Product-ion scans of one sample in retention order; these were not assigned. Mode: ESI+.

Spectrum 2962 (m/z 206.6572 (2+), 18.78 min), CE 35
(126.1161, 18)
(130.0958, 100)
(131.1604, 9)
(173.2519, 7)
(224.2240, 73)
(225.2262, 10)
(240.2260, 8)
(341.3115, 7)

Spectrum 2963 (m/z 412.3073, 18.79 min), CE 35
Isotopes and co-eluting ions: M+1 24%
(283.2370, 39)
(284.2210, 64)
(325.2547, 6)
(326.3106, 23)
(354.3078, 100)

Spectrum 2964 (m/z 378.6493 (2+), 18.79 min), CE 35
(309.2854, 11)
(318.3459, 25)
(355.8819, 5)
(369.7801, 100)

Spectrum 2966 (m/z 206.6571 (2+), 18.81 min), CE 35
(126.0980, 19)
(130.0820, 100)
(131.1660, 10)
(173.1527, 7)
(224.2288, 69)
(225.2517, 9)
(240.2057, 9)
(341.2631, 6)

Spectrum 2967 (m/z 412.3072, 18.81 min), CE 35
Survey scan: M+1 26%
(283.1565, 78)
(325.2926, 21)
(353.2652, 100)

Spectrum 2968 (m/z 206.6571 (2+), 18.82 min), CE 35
(126.1390, 19)
(130.0453, 100)
(131.1721, 11)
(173.2504, 7)
(224.1990, 70)
(225.2005, 10)
(240.1817, 9)
(341.2284, 6)

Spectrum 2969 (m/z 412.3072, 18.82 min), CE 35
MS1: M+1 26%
(283.2282, 35)
(284.2020, 61)
(325.3170, 6)
(326.3897, 21)
(353.2414, 27)
(354.2899, 100)

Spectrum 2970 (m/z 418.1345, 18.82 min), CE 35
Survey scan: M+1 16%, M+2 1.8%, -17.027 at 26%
(189.1399, 19)
(219.1900, 13)
(231.0490, 6)
(249.0313, 14)
(261.1050, 4)
(346.9229, 11)
(355.1088, 4)
(364.9155, 14)
(382.9012, 75)
(400.0655, 20)
(400.8051, 100)

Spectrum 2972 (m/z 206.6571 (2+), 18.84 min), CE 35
(126.1091, 20)
(130.0740, 100)
(131.1351, 9)
(173.2634, 6)
(224.2335, 67)
(225.2742, 9)
(240.2517, 7)
(341.3656, 6)

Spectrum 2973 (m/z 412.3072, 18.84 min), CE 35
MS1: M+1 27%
(283.2723, 79)
(325.3855, 21)
(353.2807, 100)

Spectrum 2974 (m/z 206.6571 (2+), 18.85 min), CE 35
(126.1280, 18)
(130.1224, 100)
(131.0883, 10)
(173.2771, 7)
(224.2082, 67)
(225.2289, 9)
(240.2109, 9)
(283.1776, 4)
(341.2938, 7)

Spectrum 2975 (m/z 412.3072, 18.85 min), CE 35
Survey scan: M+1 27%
(283.2976, 36)
(284.2058, 65)
(325.4029, 6)
(326.3069, 22)
(354.2948, 100)

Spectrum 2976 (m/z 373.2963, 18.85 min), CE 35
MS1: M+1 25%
(244.2358, 54)
(286.3490, 17)
(314.2762, 100)

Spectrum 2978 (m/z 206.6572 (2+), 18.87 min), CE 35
(126.1262, 18)
(130.0605, 100)
(131.1698, 9)
(173.2180, 7)
(224.1807, 68)
(225.2336, 9)
(240.2198, 8)
(341.3376, 7)

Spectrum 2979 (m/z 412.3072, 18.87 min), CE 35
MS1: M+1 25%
(283.1693, 76)
(325.2986, 20)
(353.2385, 100)

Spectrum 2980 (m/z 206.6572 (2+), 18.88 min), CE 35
(126.0827, 18)
(130.0546, 100)
(131.0981, 9)
(173.1558, 8)
(224.2392, 71)
(225.2052, 9)
(240.2357, 8)
(341.2528, 7)

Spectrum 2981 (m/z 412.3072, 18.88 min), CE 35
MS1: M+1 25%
(283.2098, 34)
(284.2297, 64)
(325.3773, 5)
(326.3264, 24)
(353.4355, 29)
(354.2740, 100)

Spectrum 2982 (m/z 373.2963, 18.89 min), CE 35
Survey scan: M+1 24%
(244.1976, 54)
(286.2442, 18)
(314.2132, 100)

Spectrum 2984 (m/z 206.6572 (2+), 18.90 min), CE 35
(126.1277, 17)
(130.0768, 100)
(131.1008, 9)
(173.2649, 5)
(224.2383, 66)
(225.2876, 9)
(240.2085, 8)
(341.2584, 7)

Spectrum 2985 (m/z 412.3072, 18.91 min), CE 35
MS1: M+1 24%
(283.1909, 74)
(325.2728, 21)
(353.2665, 100)

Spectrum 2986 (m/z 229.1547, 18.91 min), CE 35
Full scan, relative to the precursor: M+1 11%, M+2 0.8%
(100.0775, 47)
(212.1187, 100)

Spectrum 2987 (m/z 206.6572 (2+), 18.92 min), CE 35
(126.1559, 18)
(130.0351, 100)
(131.0813, 10)
(173.2150, 7)
(224.2335, 69)
(225.1518, 10)
(240.1780, 8)
(341.3121, 7)

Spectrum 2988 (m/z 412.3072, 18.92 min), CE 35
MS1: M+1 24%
(283.2272, 35)
(284.2572, 63)
(325.2272, 5)
(326.3167, 27)
(354.3189, 100)
(404.6822, 9)

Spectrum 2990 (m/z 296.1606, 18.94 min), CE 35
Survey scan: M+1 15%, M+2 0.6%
(162.1593, 100)
(163.1285, 9)
(278.1769, 20)
(279.1594, 4)

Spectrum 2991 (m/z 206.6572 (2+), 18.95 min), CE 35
(126.2139, 17)
(130.0574, 100)
(131.0858, 6)
(173.2440, 7)
(224.1747, 70)
(225.1991, 6)
(240.2019, 9)
(341.3108, 6)

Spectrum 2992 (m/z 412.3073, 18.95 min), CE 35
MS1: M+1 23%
(283.1973, 81)
(325.3022, 21)
(353.1913, 100)

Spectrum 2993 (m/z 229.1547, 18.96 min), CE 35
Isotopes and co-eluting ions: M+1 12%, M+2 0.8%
(211.0214, 5)
(212.1460, 100)

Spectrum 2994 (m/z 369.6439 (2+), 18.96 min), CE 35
(150.1224, 5)
(164.1296, 6)
(271.1664, 7)
(287.3742, 9)
(292.1399, 13)
(301.2679, 57)
(309.1139, 14)
(331.1329, 8)
(346.8556, 22)
(352.5443, 5)
(360.8290, 100)
(468.1855, 9)
(555.2691, 9)

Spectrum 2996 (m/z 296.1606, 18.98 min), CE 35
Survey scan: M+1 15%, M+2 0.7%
(162.1253, 100)
(163.1289, 10)
(278.2330, 17)
(279.2068, 5)

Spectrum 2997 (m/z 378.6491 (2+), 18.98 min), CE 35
(318.1601, 5)
(369.7010, 100)

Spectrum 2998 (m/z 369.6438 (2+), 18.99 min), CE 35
(150.0390, 4)
(164.1450, 9)
(220.1090, 5)
(271.2314, 7)
(287.1515, 6)
(292.1743, 12)
(301.2891, 60)
(309.1318, 14)
(331.1714, 7)
(343.6707, 5)
(346.8501, 24)
(360.8323, 100)
(468.1457, 10)
(555.3705, 10)

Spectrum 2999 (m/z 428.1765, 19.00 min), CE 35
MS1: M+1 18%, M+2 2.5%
(375.0298, 8)
(392.9886, 100)

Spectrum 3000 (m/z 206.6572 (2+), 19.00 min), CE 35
(126.1056, 15)
(130.0808, 100)
(131.0992, 7)
(173.2395, 8)
(224.2907, 76)
(225.3112, 7)
(240.2043, 8)
(341.3003, 7)

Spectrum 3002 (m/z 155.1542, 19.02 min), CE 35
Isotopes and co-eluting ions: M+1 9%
(73.0874, 100)
(113.9712, 14)

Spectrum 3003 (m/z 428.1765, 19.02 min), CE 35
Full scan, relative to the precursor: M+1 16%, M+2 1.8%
(375.1863, 8)
(392.9649, 100)

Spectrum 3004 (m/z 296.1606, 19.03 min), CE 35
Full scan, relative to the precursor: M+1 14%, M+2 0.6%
(162.1680, 100)
(278.2196, 21)

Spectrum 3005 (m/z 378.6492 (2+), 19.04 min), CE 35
(309.2597, 4)
(318.1149, 6)
(369.7514, 100)

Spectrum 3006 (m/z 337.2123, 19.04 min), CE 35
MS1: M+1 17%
(119.0572, 6)
(126.1215, 8)
(136.1142, 100)
(147.1682, 8)
(162.0784, 46)
(165.1466, 35)
(182.1187, 100)
(208.1992, 47)
(232.1855, 29)
(250.1393, 90)
(278.2776, 17)
(291.1222, 9)

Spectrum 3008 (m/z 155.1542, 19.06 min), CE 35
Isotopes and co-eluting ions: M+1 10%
(73.0559, 100)
(113.9825, 7)

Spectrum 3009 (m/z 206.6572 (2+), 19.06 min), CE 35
(126.2430, 14)
(130.0683, 100)
(131.0943, 5)
(173.2168, 8)
(224.2407, 79)
(225.1758, 8)
(240.1924, 10)
(341.2791, 7)

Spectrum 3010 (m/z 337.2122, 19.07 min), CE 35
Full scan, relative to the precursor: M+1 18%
(119.0937, 7)
(126.1089, 8)
(136.1002, 100)
(147.0836, 7)
(162.1241, 44)
(165.1657, 34)
(180.1212, 6)
(182.1429, 90)
(208.1714, 48)
(232.2146, 26)
(250.1433, 100)
(278.2051, 18)
(291.1815, 11)
(319.0626, 7)

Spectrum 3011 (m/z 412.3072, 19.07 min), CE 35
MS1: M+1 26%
(325.3528, 7)
(353.2646, 100)

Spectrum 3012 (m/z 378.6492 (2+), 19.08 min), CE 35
(309.1651, 6)
(318.3470, 8)
(355.8885, 5)
(364.7603, 20)
(369.6320, 100)
(370.2507, 21)

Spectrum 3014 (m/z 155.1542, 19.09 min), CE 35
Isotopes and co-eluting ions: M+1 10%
(73.0845, 100)
(113.9498, 8)

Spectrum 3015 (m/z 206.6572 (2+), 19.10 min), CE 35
(126.0817, 14)
(130.0954, 100)
(131.1148, 6)
(173.1897, 8)
(224.2253, 78)
(225.2402, 8)
(240.2148, 9)
(341.2678, 6)

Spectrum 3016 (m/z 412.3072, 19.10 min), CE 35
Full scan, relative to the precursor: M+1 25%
(325.3220, 8)
(353.2398, 100)

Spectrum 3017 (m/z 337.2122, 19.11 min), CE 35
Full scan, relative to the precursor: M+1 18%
(119.0849, 9)
(136.0862, 100)
(162.2060, 47)
(165.1780, 39)
(180.1379, 5)
(182.2014, 98)
(208.1274, 49)
(232.1795, 15)
(250.0945, 93)
(278.2757, 18)
(291.0800, 10)
(293.1621, 6)
(319.0773, 9)

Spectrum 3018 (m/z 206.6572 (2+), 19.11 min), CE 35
(126.1695, 14)
(130.0570, 100)
(131.0982, 9)
(173.2266, 8)
(224.2424, 80)
(225.2228, 12)
(240.1782, 9)
(341.3008, 7)

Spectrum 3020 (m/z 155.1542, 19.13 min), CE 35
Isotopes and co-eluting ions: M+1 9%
(73.0829, 100)
(114.0111, 17)

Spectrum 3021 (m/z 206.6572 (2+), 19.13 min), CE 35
(126.1131, 13)
(130.0831, 100)
(131.1446, 5)
(173.2033, 8)
(224.2745, 77)
(225.2101, 6)
(240.2135, 10)
(341.2504, 7)

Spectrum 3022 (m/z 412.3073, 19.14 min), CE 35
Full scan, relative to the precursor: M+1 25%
(283.2839, 5)
(325.3751, 8)
(353.3104, 100)

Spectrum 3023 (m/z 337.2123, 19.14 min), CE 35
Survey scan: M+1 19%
(147.1180, 20)
(162.1087, 58)
(165.1323, 48)
(182.1255, 100)
(208.1874, 63)
(232.2039, 29)
(250.1543, 90)
(273.2545, 15)
(278.2707, 22)
(291.1331, 27)
(293.1828, 23)
(309.2114, 10)
(318.9127, 58)
(319.9298, 8)

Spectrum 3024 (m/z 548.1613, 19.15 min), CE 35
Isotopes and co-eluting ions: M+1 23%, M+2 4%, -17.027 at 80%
(394.9666, 22)
(512.2703, 10)
(513.1021, 19)
(530.2770, 35)
(530.9334, 100)

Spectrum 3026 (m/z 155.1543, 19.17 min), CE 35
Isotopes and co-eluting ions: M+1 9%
(73.0333, 100)
(113.8766, 35)

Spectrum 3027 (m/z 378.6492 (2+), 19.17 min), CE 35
(309.3188, 11)
(318.3003, 19)
(355.7122, 7)
(364.7566, 25)
(369.7282, 100)

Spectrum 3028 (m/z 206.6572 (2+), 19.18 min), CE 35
(126.1311, 16)
(130.0662, 100)
(131.1482, 7)
(173.2736, 8)
(190.9794, 8)
(224.2158, 80)
(225.1934, 11)
(240.2012, 7)
(341.2846, 6)

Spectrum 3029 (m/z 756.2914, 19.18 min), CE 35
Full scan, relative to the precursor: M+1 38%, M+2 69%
(472.1609, 7)
(480.3349, 7)
(589.1702, 5)
(591.0765, 5)
(607.2622, 8)
(617.2781, 30)
(635.1613, 95)
(710.3578, 8)
(720.2538, 13)
(738.2364, 100)

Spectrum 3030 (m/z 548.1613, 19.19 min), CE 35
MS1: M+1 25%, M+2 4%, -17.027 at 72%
(395.0246, 19)
(512.8668, 28)
(530.2335, 31)
(530.8598, 100)

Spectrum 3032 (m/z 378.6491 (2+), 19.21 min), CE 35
(220.0622, 5)
(309.2234, 13)
(318.3012, 30)
(355.6380, 6)
(356.5700, 6)
(364.8181, 19)
(365.6558, 12)
(369.8544, 100)
(370.7170, 42)

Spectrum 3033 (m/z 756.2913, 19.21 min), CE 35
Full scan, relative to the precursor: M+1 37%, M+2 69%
(472.2925, 5)
(480.2563, 7)
(589.2378, 7)
(591.2505, 5)
(607.1839, 9)
(617.2264, 32)
(635.0925, 94)
(710.3577, 5)
(720.3407, 12)
(738.2409, 100)

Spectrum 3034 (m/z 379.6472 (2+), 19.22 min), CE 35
(304.3629, 4)
(309.4006, 14)
(318.3547, 32)
(356.0614, 6)
(356.8271, 8)
(365.0170, 20)
(365.7652, 35)
(370.0683, 78)
(370.7754, 100)

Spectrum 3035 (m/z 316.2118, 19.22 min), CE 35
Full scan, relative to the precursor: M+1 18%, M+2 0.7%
(102.0802, 100)
(123.1186, 25)
(184.1942, 9)

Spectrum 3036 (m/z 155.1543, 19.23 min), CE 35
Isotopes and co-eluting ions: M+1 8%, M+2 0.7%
(73.0971, 100)
(97.0083, 8)
(111.0123, 10)
(113.9660, 85)
(137.0928, 4)

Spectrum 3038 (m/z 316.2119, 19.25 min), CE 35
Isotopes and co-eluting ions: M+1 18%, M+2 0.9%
(102.0991, 100)
(103.0972, 6)
(123.0873, 23)
(184.1692, 7)
(298.2115, 6)

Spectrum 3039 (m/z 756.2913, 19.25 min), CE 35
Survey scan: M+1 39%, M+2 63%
(472.2717, 7)
(480.2463, 7)
(589.2499, 9)
(591.2117, 7)
(607.1661, 11)
(617.1462, 35)
(635.1042, 100)
(710.1582, 8)
(720.3326, 14)
(738.2356, 89)

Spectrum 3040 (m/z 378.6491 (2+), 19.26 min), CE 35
(295.2747, 4)
(304.2678, 5)
(309.3568, 9)
(318.3001, 24)
(355.9205, 16)
(364.8024, 76)
(369.7695, 100)
(519.1843, 4)
(591.2030, 4)
(635.2357, 4)

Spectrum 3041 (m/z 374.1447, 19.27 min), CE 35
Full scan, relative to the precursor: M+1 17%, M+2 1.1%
(177.1011, 35)
(179.9852, 5)
(195.0520, 100)
(212.0123, 7)
(314.2748, 25)
(315.3394, 8)

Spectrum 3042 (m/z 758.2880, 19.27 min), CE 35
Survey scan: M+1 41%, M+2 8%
(472.2117, 9)
(480.2537, 8)
(589.2226, 6)
(593.1980, 6)
(607.1827, 10)
(617.1782, 33)
(618.2913, 13)
(635.1075, 100)
(636.1795, 43)
(637.1475, 12)
(712.3741, 7)
(722.2313, 12)
(739.2424, 31)
(740.2413, 80)

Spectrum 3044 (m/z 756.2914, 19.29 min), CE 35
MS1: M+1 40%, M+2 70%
(472.2982, 7)
(480.1570, 7)
(589.2013, 6)
(591.2523, 5)
(607.1481, 9)
(617.1934, 30)
(618.1911, 13)
(635.1378, 100)
(636.1696, 29)
(710.1824, 7)
(720.2240, 14)
(721.3305, 7)
(738.1534, 83)
(739.2568, 27)

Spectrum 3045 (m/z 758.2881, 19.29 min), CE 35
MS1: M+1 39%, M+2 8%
(472.2086, 8)
(480.1725, 11)
(589.2194, 9)
(607.2145, 12)
(617.2431, 37)
(618.2185, 12)
(634.5313, 7)
(635.1578, 100)
(636.1969, 47)
(637.2939, 12)
(712.2995, 11)
(722.3547, 12)
(739.3762, 57)
(740.2599, 75)

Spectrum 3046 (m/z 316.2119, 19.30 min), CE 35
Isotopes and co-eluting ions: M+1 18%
(102.0398, 100)
(123.1096, 24)
(128.1440, 4)
(130.1179, 9)
(184.2164, 6)
(270.1608, 8)
(280.1666, 5)
(298.1691, 13)

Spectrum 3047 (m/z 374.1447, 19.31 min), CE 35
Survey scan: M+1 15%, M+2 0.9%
(177.0614, 38)
(195.0309, 100)
(212.0303, 7)
(244.3013, 6)
(314.2002, 32)
(315.3618, 12)
(339.0466, 4)

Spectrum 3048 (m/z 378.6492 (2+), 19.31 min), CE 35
(295.3000, 5)
(304.1776, 6)
(309.2255, 11)
(309.8539, 4)
(318.2075, 20)
(318.9808, 7)
(355.8132, 25)
(364.8143, 100)
(369.7429, 70)
(519.1591, 5)

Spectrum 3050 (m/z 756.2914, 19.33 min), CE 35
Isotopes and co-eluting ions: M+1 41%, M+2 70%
(472.2171, 8)
(480.2011, 7)
(589.2337, 6)
(591.2290, 7)
(607.2099, 11)
(617.2120, 33)
(618.2598, 12)
(635.1429, 100)
(636.2145, 33)
(710.2372, 6)
(720.2939, 11)
(721.3907, 5)
(738.2049, 82)
(739.2781, 28)

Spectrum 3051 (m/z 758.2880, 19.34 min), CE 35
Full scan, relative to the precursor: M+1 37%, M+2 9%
(472.1840, 8)
(480.1317, 8)
(589.2323, 8)
(593.1683, 8)
(607.2275, 11)
(617.1763, 31)
(618.2193, 11)
(635.1019, 100)
(636.1917, 40)
(637.2933, 9)
(712.3907, 7)
(722.3275, 15)
(739.3083, 39)
(740.2471, 75)

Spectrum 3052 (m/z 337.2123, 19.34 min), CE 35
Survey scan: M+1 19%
(119.0566, 6)
(136.0793, 100)
(147.1178, 8)
(162.1920, 10)
(164.9957, 31)
(173.0980, 7)
(182.1192, 65)
(190.1170, 20)
(232.1556, 42)
(250.1398, 77)
(278.2474, 15)
(291.1888, 32)
(309.1317, 6)
(319.1007, 17)

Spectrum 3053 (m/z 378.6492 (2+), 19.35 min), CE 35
(304.2621, 9)
(309.1681, 9)
(318.1774, 20)
(318.8240, 5)
(334.2344, 4)
(336.9805, 6)
(341.8336, 5)
(355.6935, 16)
(356.3240, 6)
(364.6765, 100)
(365.3675, 18)
(369.6350, 50)
(370.2772, 13)
(591.0903, 6)

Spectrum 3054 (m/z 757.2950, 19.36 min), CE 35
(472.2235, 6)
(480.2183, 6)
(591.1588, 8)
(607.2028, 7)
(608.2576, 5)
(617.2134, 25)
(618.2935, 18)
(635.1278, 100)
(636.1717, 44)
(710.2172, 6)
(720.2339, 9)
(721.3681, 7)
(738.2377, 61)
(739.2231, 37)

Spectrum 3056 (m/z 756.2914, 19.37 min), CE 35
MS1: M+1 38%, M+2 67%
(472.2879, 8)
(480.1854, 7)
(589.2881, 7)
(591.1294, 9)
(607.2078, 13)
(617.2202, 33)
(618.3322, 13)
(635.1913, 100)
(636.2403, 31)
(710.2745, 8)
(720.2806, 10)
(728.2584, 4)
(738.2382, 75)
(739.3155, 24)

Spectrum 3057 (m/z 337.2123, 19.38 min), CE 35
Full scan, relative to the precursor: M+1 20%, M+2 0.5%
(136.0359, 100)
(147.1771, 9)
(162.1814, 7)
(165.1117, 32)
(182.2055, 67)
(190.1778, 19)
(208.0454, 11)
(232.2546, 43)
(236.2305, 8)
(250.2615, 71)
(278.1866, 13)
(291.2435, 53)
(319.2079, 25)
(327.9753, 9)

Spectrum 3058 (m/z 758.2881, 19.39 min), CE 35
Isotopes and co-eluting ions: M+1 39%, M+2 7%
(472.1443, 8)
(480.2858, 9)
(589.2362, 8)
(593.2252, 8)
(607.1909, 10)
(617.1406, 38)
(618.2657, 15)
(635.1142, 100)
(636.1790, 49)
(637.3724, 9)
(712.2975, 6)
(722.2716, 14)
(739.2138, 29)
(740.2098, 71)

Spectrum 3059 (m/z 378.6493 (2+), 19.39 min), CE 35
(295.3081, 4)
(304.1740, 5)
(309.3765, 10)
(318.1557, 16)
(318.7684, 4)
(336.9570, 5)
(341.8678, 5)
(355.6404, 20)
(364.8105, 100)
(369.7458, 56)
(591.2916, 6)

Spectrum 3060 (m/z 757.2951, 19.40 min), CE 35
(472.2744, 7)
(589.2851, 6)
(590.2632, 6)
(591.1517, 9)
(607.2000, 11)
(617.1734, 28)
(618.2956, 17)
(635.1431, 100)
(636.2580, 50)
(710.2518, 6)
(720.3669, 8)
(721.3587, 6)
(738.2834, 54)
(739.2278, 33)

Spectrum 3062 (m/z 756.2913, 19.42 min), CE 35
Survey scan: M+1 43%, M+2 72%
(472.2313, 8)
(480.1337, 6)
(589.2228, 7)
(591.2952, 7)
(607.1399, 9)
(617.2333, 32)
(618.2864, 11)
(635.1432, 100)
(636.2016, 24)
(710.1862, 5)
(720.2048, 10)
(728.2315, 6)
(738.1534, 61)
(739.2242, 20)

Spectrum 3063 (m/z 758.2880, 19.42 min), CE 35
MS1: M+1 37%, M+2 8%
(472.3662, 8)
(480.2396, 6)
(589.2189, 10)
(593.2005, 8)
(607.1697, 11)
(617.1475, 35)
(618.3183, 12)
(635.1286, 100)
(636.2234, 38)
(637.1292, 11)
(712.4000, 8)
(722.2874, 9)
(739.1684, 25)
(740.2047, 62)

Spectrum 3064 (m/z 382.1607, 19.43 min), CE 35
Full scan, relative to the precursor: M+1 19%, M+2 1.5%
(278.2578, 5)
(338.2273, 100)

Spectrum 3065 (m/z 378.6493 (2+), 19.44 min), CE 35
(295.2078, 5)
(304.0774, 6)
(309.2132, 17)
(318.3532, 27)
(337.0494, 7)
(355.7239, 15)
(360.1472, 5)
(364.8148, 100)
(369.7221, 60)

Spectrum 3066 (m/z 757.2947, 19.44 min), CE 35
(472.2269, 9)
(591.2870, 7)
(607.1891, 9)
(608.2216, 7)
(617.2468, 26)
(618.2722, 21)
(635.1296, 100)
(636.1783, 60)
(710.2642, 7)
(720.2244, 7)
(721.3498, 7)
(728.3870, 9)
(738.1871, 44)
(739.2347, 44)

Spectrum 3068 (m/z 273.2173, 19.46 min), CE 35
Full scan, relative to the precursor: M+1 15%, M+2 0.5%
(112.1125, 9)
(130.1484, 35)
(132.0647, 24)
(168.1821, 37)
(186.1935, 100)
(187.2006, 17)
(196.0704, 13)
(214.0111, 7)
(227.2055, 49)
(228.2081, 10)
(231.0026, 10)
(232.0566, 9)
(254.9635, 17)
(255.9987, 10)

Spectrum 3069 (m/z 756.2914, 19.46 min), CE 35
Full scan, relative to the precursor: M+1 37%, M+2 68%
(472.2502, 8)
(480.2039, 7)
(589.2242, 7)
(591.2742, 4)
(607.2677, 9)
(617.2740, 26)
(635.1409, 100)
(710.2803, 8)
(720.3432, 10)
(728.3051, 7)
(738.2662, 58)

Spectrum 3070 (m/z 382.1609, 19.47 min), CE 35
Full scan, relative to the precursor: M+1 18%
(338.2180, 100)

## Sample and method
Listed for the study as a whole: Physcomitrium patens, blank sample
MS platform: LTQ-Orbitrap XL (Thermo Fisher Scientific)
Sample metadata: treatment: 34S treatment; strain: Gransden; organism: Physcomitrium patens; tissue: gametophore
Project: Physcomitrella patens metabolite analysis using stable isotopes
